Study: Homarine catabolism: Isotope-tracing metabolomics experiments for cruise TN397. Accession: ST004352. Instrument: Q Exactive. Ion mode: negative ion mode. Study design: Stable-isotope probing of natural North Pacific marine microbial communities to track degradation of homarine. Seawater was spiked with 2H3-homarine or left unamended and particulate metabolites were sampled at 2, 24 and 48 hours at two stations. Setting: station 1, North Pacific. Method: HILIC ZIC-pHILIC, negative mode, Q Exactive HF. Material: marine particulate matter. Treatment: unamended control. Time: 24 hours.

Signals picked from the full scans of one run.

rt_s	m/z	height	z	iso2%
851	216.0890	9.9e4	-	-
851	180.9576	7.6e4	-	-
851	214.9337	6.6e4	-	-
851	137.0541	5.6e4	-	-
851	68.0243	5.6e4	-	-
851	167.0569	5.2e4	-	-
852	122.0349	3.5e5	-	-
853	132.0195	5.4e4	-	-
853	61.0093	5.2e4	-	-
853	114.0550	4.5e4	-	-
853	119.0354	4.3e4	-	-
854	140.9647	1.3e5	-	-
854	139.0616	4.1e4	-	-
855	75.9935	1.5e5	-	-
855	99.0553	5.1e4	-	-
855	176.0460	4.8e4	-	-
855	213.0890	4.6e4	-	-
855	92.0130	4.1e4	-	-
856	100.9846	1.3e5	-	-
856	206.9522	9.3e4	-	-
856	61.0270	8.1e4	-	-
856	109.9410	3.9e4	-	-
857	124.0507	3.5e5	-	-
857	137.0348	1.7e5	-	-
857	200.0575	4.5e4	-	-
857	272.9246	3.9e4	-	-
858	172.0511	4.8e4	-	-
858	93.0192	3.9e4	-	-
859	82.9598	5.5e4	-	-
859	188.9541	5.0e4	-	-
859	222.9297	4.4e4	-	-
859	157.0115	4.1e4	-	-
860	148.9611	2.1e5	-	-
860	259.0228	7.6e4	-	-
860	200.9861	5.1e4	-	-
860	168.0771	4.0e4	-	-
862	94.0400	4.1e4	-	-
863	132.9834	3.0e5	-	-
863	96.0080	1.0e5	-	-
863	214.0805	6.3e4	-	-
863	84.0444	5.2e4	-	-
863	96.0444	4.8e4	-	-
863	115.0027	4.1e4	-	-
867	223.0459	5.7e4	-	-
868	134.9810	9.8e4	-	-
868	164.0653	4.0e4	-	-
869	76.9902	1.7e5	-	-
869	190.9744	8.9e4	-	-
870	113.0346	1.6e5	-	-
870	180.0773	4.5e4	-	-
871	100.0029	6.8e4	-	-
873	61.0021	1.3e5	-	-
874	112.0143	4.2e4	-	-
878	118.9411	4.3e5	-	-
880	147.0669	3.5e5	-	-
882	316.8612	4.5e5	-	-
883	227.0727	3.7e5	-	-
884	314.8755	3.9e5	-	-
884	87.0441	3.8e5	-	-
885	390.8627	4.8e5	-	-
887	97.9650	3.8e5	-	-
887	158.0076	3.7e5	-	-
889	226.0542	3.9e5	-	-
889	88.0029	3.7e5	-	-
890	61.1149	4.6e5	-	-
891	73.0284	2.6e5	-	-
893	314.8753	2.6e5	-	-
895	143.1069	2.6e5	-	-
895	135.9442	2.4e5	-	-
896	115.0755	2.6e5	-	-
896	61.0042	2.3e5	-	-
898	232.8744	3.0e5	-	-
898	255.2333	1.9e5	-	-
898	98.0349	1.5e5	-	-
900	138.0665	4.5e5	-	-
900	69.0083	4.1e5	-	-
900	111.0190	4.1e5	-	-
900	125.0347	4.1e5	-	-
900	67.0290	4.0e5	-	-
900	149.0461	3.7e5	-	-
900	134.0715	3.1e5	-	-
900	189.0778	2.6e5	-	-
900	76.0029	2.6e5	-	-
900	114.0186	2.5e5	-	-
900	140.0456	2.3e5	-	-
900	152.0458	1.6e5	-	-
901	99.0188	4.2e5	-	-
901	175.0620	4.1e5	-	-
901	121.0398	3.9e5	-	-
901	162.0666	3.8e5	-	-
901	147.0668	3.8e5	-	-
901	116.0245	3.0e5	-	-
901	186.0781	2.5e5	-	-
901	73.0158	2.3e5	-	-
901	172.0623	2.1e5	-	-
901	89.0234	1.8e5	-	-
901	173.0827	1.7e5	-	-
902	119.0241	2.7e5	-	-
902	89.0134	2.5e5	-	-
902	117.0196	2.4e5	-	-
